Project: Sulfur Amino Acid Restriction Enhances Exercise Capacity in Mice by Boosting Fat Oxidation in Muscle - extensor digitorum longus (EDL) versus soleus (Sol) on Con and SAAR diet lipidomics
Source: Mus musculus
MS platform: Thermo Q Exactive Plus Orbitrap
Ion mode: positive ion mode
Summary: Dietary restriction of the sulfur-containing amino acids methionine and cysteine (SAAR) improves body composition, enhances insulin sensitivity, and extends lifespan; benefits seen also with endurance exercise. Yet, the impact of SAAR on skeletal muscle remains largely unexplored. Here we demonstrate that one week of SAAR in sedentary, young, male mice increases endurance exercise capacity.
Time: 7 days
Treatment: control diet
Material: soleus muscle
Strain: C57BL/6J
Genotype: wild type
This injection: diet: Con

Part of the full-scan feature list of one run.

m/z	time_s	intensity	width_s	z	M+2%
361.190	488	3.7e5	11	-	-
670.509	488	2.6e5	10	-	-
790.587	488	2.6e5	15	-	-
329.174	488	2.5e5	8	-	-
485.338	489	2.2e6	10	1	-
502.373	489	2.1e6	11	1	-
297.278	489	1.9e6	11	1	-
542.321	489	8.7e5	17	1	-
502.292	489	7.7e5	10	1	-
349.309	489	7.4e5	14	-	-
265.195	489	5.2e5	11	-	-
286.310	489	4.9e5	11	-	-
548.274	489	3.3e5	10	-	-
467.372	489	3.2e5	13	-	-
416.279	489	2.7e5	10	-	-
336.289	489	2.7e5	17	-	-
491.253	489	2.7e5	11	-	-
398.305	489	2.4e5	8	-	-
253.195	490	1.5e6	14	1	-
367.320	490	1.0e6	25	1	-
311.200	490	6.3e5	10	-	-
722.446	490	3.5e5	13	-	-
417.335	490	3.3e5	10	-	-
279.174	490	3.0e5	8	-	-
470.420	490	2.9e5	28	-	-
255.174	492	5.0e5	28	-	-
364.320	492	3.9e5	14	-	-
430.258	492	3.2e5	13	-	-
421.367	492	2.7e5	13	-	-
556.441	493	2.1e6	11	1	-
631.469	493	1.2e6	13	1	-
583.363	493	7.4e5	8	1	-
609.379	493	4.7e5	8	1	-
570.355	493	4.3e5	17	-	-
568.328	493	3.4e5	8	-	-
676.417	493	2.9e5	11	-	-
321.182	493	2.6e5	13	-	-
351.192	493	2.5e5	18	-	-
597.379	495	1.2e6	8	1	-
406.367	495	1.1e6	14	1	-
704.436	495	8.5e5	10	1	-
627.390	495	5.2e5	8	1	-
611.395	495	4.4e5	8	1	-
384.346	495	4.4e5	20	-	-
448.339	495	3.6e5	10	-	-
746.561	495	3.4e5	13	-	-
366.321	495	2.5e5	7	-	-
458.347	496	1.7e6	11	1	-
312.362	496	1.6e6	11	1	-
580.360	496	1.4e6	13	1	-
444.367	496	9.8e5	13	1	-
297.184	496	8.8e5	10	1	-
265.252	496	6.2e5	38	-	-
702.535	496	5.2e5	14	1	-
554.287	496	3.6e5	8	-	-
349.294	496	3.6e5	10	-	-
377.304	496	3.4e5	24	-	-
540.462	496	2.6e5	131	-	-
315.195	497	2.3e6	10	1	-
546.355	497	7.8e5	17	1	-
370.214	497	7.0e5	10	-	-
355.187	497	4.3e5	7	-	-
324.289	497	4.2e5	20	-	-
463.302	497	2.5e5	11	-	-
512.415	499	2.7e6	10	1	-
309.278	499	2.5e6	11	1	-
273.096	499	2.3e6	8	1	-
259.153	499	2.0e6	8	1	-
729.454	499	2.0e6	7	1	-
379.320	499	1.9e6	17	-	-
827.439	499	1.8e6	7	1	-
730.566	499	1.4e6	11	1	-
380.257	499	1.2e6	8	1	-
504.352	499	9.2e5	10	1	-
658.509	499	8.0e5	14	1	-
441.188	499	7.6e5	8	-	-
291.267	499	7.5e5	11	-	-
269.138	499	7.3e5	7	-	-
351.289	499	6.4e5	15	-	-
322.273	499	4.6e5	14	-	-
466.425	499	4.0e5	20	1	-
461.285	499	3.9e5	10	-	-
420.258	499	3.6e5	7	-	-
492.316	499	3.5e5	7	-	-
532.258	499	2.9e5	13	-	-
762.456	499	2.7e5	8	-	-
430.294	499	2.7e5	8	-	-
297.159	500	1.5e6	10	1	-
267.174	500	1.4e6	8	1	-
528.308	500	2.7e5	8	-	-
414.320	502	8.1e5	13	-	-
419.276	502	3.5e5	11	-	-
496.692	502	2.5e5	7	-	-
297.242	503	1.2e6	11	1	-
399.357	503	1.0e6	10	1	-
991.671	503	5.1e5	6	-	-
380.323	503	4.5e5	18	-	-
571.236	503	3.9e5	8	-	-
333.242	503	3.9e5	94	-	-
534.295	503	3.5e5	7	-	-
314.268	503	3.3e5	11	-	-
397.294	503	3.2e5	14	-	-
463.130	504	8.1e5	10	1	20
371.100	504	7.9e5	8	-	-
297.082	504	6.6e5	10	-	-
445.119	504	4.3e5	8	-	-
452.409	504	2.7e5	22	-	-
267.210	506	1.9e6	18	1	-
333.276	506	1.6e6	8	1	-
285.184	506	1.1e6	10	1	-
475.297	506	7.3e5	14	1	-
490.316	506	5.8e5	11	1	-
430.388	506	5.1e5	10	-	-
275.273	506	4.6e5	10	-	-
410.398	506	4.6e5	8	-	-
356.352	506	4.3e5	10	-	-
293.283	506	4.2e5	11	-	-
799.556	506	3.4e5	8	2	-
508.188	506	2.9e5	8	-	-
386.305	506	2.8e5	8	-	-
480.157	506	2.8e5	7	-	-
476.373	506	2.6e5	10	-	-
315.229	506	2.6e5	10	-	-
299.061	506	2.4e5	7	-	-
331.190	507	2.1e6	10	1	-
369.383	507	5.8e5	11	-	-
622.370	507	4.5e5	11	1	-
777.543	507	3.7e5	8	2	-
400.378	507	3.0e5	8	-	-
788.608	507	2.7e5	11	-	-
452.373	509	1.6e6	10	1	-
606.376	509	3.6e5	11	-	-
632.391	509	2.8e5	8	-	-
755.530	509	2.7e5	11	2	-
424.362	510	2.7e6	10	1	-
454.292	510	2.6e6	10	1	-
570.457	510	1.5e6	13	1	-
426.393	510	7.0e5	17	1	-
370.294	510	4.7e5	11	-	-
407.336	510	4.6e5	9	-	-
429.318	510	3.4e5	11	-	-
336.325	512	1.6e6	10	1	-
383.351	512	4.7e5	11	-	-
319.299	512	3.1e5	10	-	-
341.247	512	2.9e5	58	-	-
733.517	512	2.9e5	11	2	-
376.318	512	2.6e5	10	-	-
646.406	512	2.4e5	13	-	-
480.308	513	1.9e6	18	1	-
363.286	513	1.6e6	10	1	-
480.441	513	7.3e5	10	1	-
706.451	513	5.7e5	11	1	-
403.318	513	5.4e5	11	1	-
392.313	513	4.7e5	11	-	-
717.613	513	3.0e5	11	1	-
540.366	513	2.9e5	9	-	-
323.198	514	2.6e6	14	1	-
468.441	514	1.5e6	13	1	-
313.215	514	1.5e6	18	1	-
544.337	514	1.0e6	10	-	-
454.425	514	9.3e5	13	1	-
363.325	514	8.8e5	13	1	-
398.362	514	6.3e5	13	1	-
482.456	514	5.7e5	13	1	-
305.283	514	3.9e5	13	-	-
330.242	514	2.7e5	9	-	-
269.190	516	1.6e6	10	1	-
283.263	516	6.7e5	71	1	-
462.298	516	4.4e5	10	-	-
512.430	516	3.6e5	114	-	-
711.504	516	3.5e5	8	2	-
526.431	517	1.8e6	13	1	-
271.241	517	1.8e6	16	1	-
372.229	517	1.5e6	11	1	31
265.195	517	5.5e5	13	1	-
346.273	517	4.4e5	16	-	-
482.419	517	4.4e5	62	1	-
393.336	517	3.8e5	20	-	-
310.237	517	3.8e5	9	-	-
689.491	517	3.6e5	10	-	-
345.239	517	2.9e5	11	-	-
433.328	517	2.8e5	16	-	-
437.362	517	2.6e5	67	-	-
283.205	519	2.0e6	16	1	-
329.244	519	2.0e6	20	1	-
363.310	519	1.5e6	10	1	-
380.336	519	1.2e6	10	-	-
400.320	519	6.5e5	23	1	-
385.292	519	4.8e5	11	-	-
510.451	519	3.5e5	28	-	-
465.393	519	2.9e5	11	-	-
490.248	519	2.7e5	9	-	-
760.577	519	2.5e5	14	-	-
325.309	520	5.4e5	13	1	-
451.378	520	4.4e5	17	-	-
453.393	520	2.9e5	11	-	-
552.498	520	2.6e5	13	-	-
411.346	520	2.4e5	20	-	-
293.247	521	2.1e6	24	1	-
508.303	521	3.9e5	10	-	-
690.457	521	3.8e5	10	1	-
667.478	521	3.6e5	11	2	-
482.405	523	2.0e6	13	1	-
416.336	523	1.1e6	18	1	-
344.315	523	7.4e5	11	1	-
394.367	523	6.7e5	18	1	-
380.352	523	4.8e5	16	1	-
716.551	523	3.8e5	13	1	-
902.538	523	3.4e5	45	-	-
480.344	524	8.4e5	10	1	-
482.360	524	7.2e5	10	1	-
498.414	524	3.6e5	119	-	-
377.302	524	3.5e5	11	-	-
645.465	524	3.1e5	10	2	-
439.377	526	1.2e6	13	1	-
253.252	526	9.2e5	33	-	-
510.355	526	8.6e5	10	1	-
538.483	526	5.1e5	17	1	-
650.438	526	2.8e5	16	-	-
319.284	527	1.4e6	10	1	-
299.258	527	1.3e6	31	1	-
456.404	527	7.8e5	16	1	-
341.266	527	6.7e5	10	1	24
672.525	527	5.3e5	16	1	-
461.360	527	4.2e5	16	1	-
484.435	527	4.2e5	18	1	-
623.452	527	3.1e5	9	2	-
336.310	527	3.1e5	10	-	-
538.316	527	3.1e5	13	1	-
305.211	527	3.0e5	49	-	-
393.372	529	6.3e5	10	1	-
293.208	529	5.2e5	11	-	-
375.361	529	3.2e5	10	-	-
433.365	529	2.5e5	10	-	-
352.320	530	2.0e6	13	1	-
334.237	530	1.0e6	10	1	-
333.299	530	6.1e5	24	1	-
395.351	530	3.7e5	23	-	-
374.302	530	3.3e5	10	-	-
601.439	530	2.4e5	13	2	-
438.378	531	2.0e6	11	1	-
631.469	531	5.7e5	7	1	-
293.174	531	4.4e5	11	-	-
377.232	531	3.1e5	10	-	-
350.198	533	2.5e6	10	-	-
438.297	533	1.6e6	9	1	-
628.499	533	7.3e5	13	1	-
267.268	533	7.0e5	63	-	-
664.418	533	3.8e5	13	1	-
526.446	533	3.0e5	65	1	-
322.167	534	1.9e6	10	-	-
281.247	534	1.9e6	21	1	-
426.393	534	4.7e5	24	1	-
391.356	534	3.3e5	13	-	-
506.280	536	1.9e6	9	1	-
409.367	536	7.7e5	26	1	-
337.252	536	5.3e5	11	1	-
355.262	536	4.4e5	67	1	-
407.351	536	3.2e5	60	1	-
593.385	536	2.5e5	9	-	-
337.190	537	4.4e5	10	-	-
333.278	537	4.1e5	19	-	-
441.224	537	2.8e5	144	-	-
454.389	539	1.9e6	10	1	-
313.214	539	7.8e5	16	1	-
339.325	540	1.7e6	14	1	-
323.294	540	1.4e6	11	1	-
584.473	540	8.5e5	14	1	-
337.309	540	3.2e5	31	-	-
311.200	540	3.0e5	10	-	-
399.307	540	2.5e5	11	-	-
442.388	541	1.1e6	14	1	-
394.352	541	1.0e6	11	1	-
251.046	541	5.8e5	9	-	-
377.325	541	4.5e5	13	1	-
512.467	541	2.9e5	17	-	-
554.176	543	2.3e6	10	1	27
371.101	543	1.4e6	10	1	14
704.436	543	9.3e5	9	1	-
690.457	543	5.0e5	11	1	-
259.169	543	4.1e5	13	-	-
315.231	543	3.5e5	23	-	-
338.268	543	3.3e5	9	-	-
709.391	543	2.8e5	9	1	-
298.274	543	2.8e5	10	-	-
537.149	543	2.7e5	7	-	-
582.207	543	2.7e5	7	-	-
608.392	544	1.2e6	14	1	-
421.367	544	9.5e5	24	-	-
357.278	544	6.2e5	20	1	-
508.472	544	3.5e5	26	1	-
540.447	546	1.2e6	13	1	-
486.295	546	2.6e5	9	-	-
277.213	547	1.0e6	9	1	-
257.226	549	2.4e6	13	1	-
730.566	549	2.9e5	9	1	-
341.208	549	2.9e5	11	-	-
348.289	549	2.8e5	14	-	-
337.346	549	2.5e5	11	-	-
325.213	550	1.1e6	13	1	-
333.314	550	4.1e5	14	-	-
402.336	550	3.6e5	17	1	-
362.185	551	1.7e6	10	1	-
263.236	551	1.5e6	33	1	-
355.281	551	3.9e5	14	-	-
379.237	551	2.9e5	7	-	-
496.420	553	1.4e6	14	1	-
420.331	553	1.2e6	8	1	-
566.344	553	1.0e6	14	1	-
325.309	553	7.2e5	16	1	-
804.488	553	3.6e5	10	1	-
425.286	553	3.0e5	13	-	-
427.388	553	3.0e5	8	-	-
791.559	553	2.8e5	8	2	-
422.370	553	2.7e5	24	-	-
562.326	553	2.4e5	7	-	-
280.263	554	3.0e5	11	-	-
920.687	554	2.7e5	8	-	-
686.540	554	2.7e5	10	-	-
259.241	556	1.0e6	13	1	-
315.174	556	9.2e5	10	1	-
363.206	556	4.3e5	11	-	-
389.268	556	3.6e5	10	-	-
769.546	556	3.5e5	10	2	-
452.445	557	9.9e5	9	1	-
269.247	557	8.8e5	10	1	-
650.402	557	3.7e5	13	1	-
337.273	557	3.0e5	11	-	-
634.407	557	2.8e5	11	-	-
337.156	557	2.7e5	9	-	-
375.322	558	1.8e6	10	1	-
299.200	558	1.7e6	11	1	-
697.644	558	9.5e5	10	1	11
370.367	558	7.3e5	9	1	-
398.398	558	6.8e5	10	1	-
747.533	558	4.0e5	11	2	-
876.660	558	3.3e5	9	1	-
453.395	558	2.8e5	24	-	-
311.200	558	2.7e5	9	-	-
300.289	560	9.1e5	10	1	-
295.263	560	6.1e5	36	1	-
642.514	560	4.2e5	10	1	-
253.195	560	3.9e5	23	-	-
379.283	560	3.1e5	14	-	-
321.182	560	2.8e5	9	-	-
852.537	560	2.6e5	30	-	-
739.595	561	1.6e6	10	1	11
365.341	561	4.9e5	16	1	-
725.520	561	4.5e5	10	2	-
468.441	561	4.5e5	26	-	-
816.718	561	3.7e5	13	1	-
347.294	561	3.4e5	101	-	-
504.306	561	3.0e5	10	-	-
775.666	561	2.9e5	10	1	-
347.330	561	2.7e5	10	-	-
428.409	561	2.6e5	10	-	-
405.333	563	1.4e6	9	1	-
452.394	563	1.4e6	14	-	-
550.386	563	4.1e5	10	1	52
425.398	563	2.6e5	11	-	-
510.488	564	1.5e6	14	1	-
440.409	564	1.0e6	14	1	-
522.488	564	4.3e5	13	1	-
445.365	564	3.7e5	17	1	-
405.372	564	3.5e5	14	-	-
832.635	564	3.3e5	10	-	-
257.190	564	3.2e5	17	-	-
341.304	566	8.5e5	11	1	-
253.252	566	8.0e5	10	1	-
496.472	566	6.4e5	14	1	-
277.213	566	6.1e5	9	-	-
524.503	566	5.4e5	13	1	-
703.507	566	4.5e5	11	2	-
720.467	567	9.5e5	10	1	-
465.274	567	7.4e5	10	1	-
518.369	567	3.9e5	10	-	-
608.355	567	3.7e5	13	1	-
598.489	568	3.8e5	10	1	-
524.467	568	3.3e5	18	1	-
674.462	570	2.3e6	10	1	9
287.200	570	2.3e6	10	1	-
283.205	570	1.7e6	11	1	-
654.332	570	1.0e6	8	1	-
637.305	570	9.5e5	10	1	-
323.198	570	8.3e5	25	1	-
307.203	570	7.2e5	13	1	-
347.258	570	6.6e5	10	1	-
595.375	570	6.0e5	8	1	-
681.494	570	5.4e5	10	2	-
788.608	570	4.5e5	10	1	-
652.499	570	3.5e5	17	-	-
331.164	570	3.1e5	11	-	-
437.398	570	2.6e5	29	-	-
724.409	570	2.5e5	8	-	-
345.278	570	2.5e5	163	-	-
315.252	571	6.5e5	8	1	-
679.417	571	5.9e5	10	1	-
325.156	571	3.6e5	10	-	-
337.234	571	3.3e5	10	-	-
930.570	571	2.9e5	48	-	-
